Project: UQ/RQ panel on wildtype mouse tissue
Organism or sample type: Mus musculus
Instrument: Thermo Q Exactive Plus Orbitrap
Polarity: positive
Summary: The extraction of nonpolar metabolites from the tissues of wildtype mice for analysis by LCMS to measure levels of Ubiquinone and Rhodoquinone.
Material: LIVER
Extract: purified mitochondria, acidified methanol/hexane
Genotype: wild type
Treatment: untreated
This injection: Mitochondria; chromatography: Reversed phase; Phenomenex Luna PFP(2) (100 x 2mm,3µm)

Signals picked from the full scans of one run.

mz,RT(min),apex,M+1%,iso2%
795.695,5.01,2.4e4,-,-
838.725,5.01,1.7e4,-,-
801.474,5.02,4.2e4,62,31
820.722,5.02,3.6e4,-,-
904.772,5.02,3.0e4,-,-
806.727,5.02,2.9e4,50,-
855.688,5.02,2.8e4,-,-
965.740,5.02,2.1e4,-,-
812.695,5.02,2.1e4,-,-
789.605,5.02,2.0e4,-,-
848.767,5.02,2.0e4,-,-
826.153,5.02,1.9e4,-,-
985.761,5.02,1.8e4,-,-
936.727,5.03,4.5e4,-,-
626.591,5.03,4.4e4,-,-
907.661,5.03,4.1e4,-,-
787.579,5.03,3.6e4,-,-
677.092,5.03,3.3e4,93,-
729.578,5.03,3.1e4,-,-
878.782,5.03,2.7e4,-,-
748.551,5.03,2.5e4,-,-
600.617,5.03,2.4e4,-,-
773.430,5.03,2.3e4,-,-
834.221,5.03,2.1e4,60,-
726.467,5.03,1.8e4,-,-
693.686,5.04,5.6e4,-,-
799.482,5.04,5.1e4,-,-
884.705,5.04,4.9e4,-,-
800.482,5.04,4.6e4,-,-
648.856,5.04,4.3e4,47,-
648.406,5.04,4.2e4,-,-
705.542,5.04,4.2e4,63,-
841.680,5.04,4.1e4,-,-
730.566,5.04,3.3e4,-,-
855.174,5.04,2.5e4,-,-
734.711,5.04,2.4e4,-,-
704.518,5.04,2.3e4,-,-
735.697,5.04,2.2e4,-,-
770.537,5.04,1.8e4,-,-
640.669,5.04,1.7e4,-,-
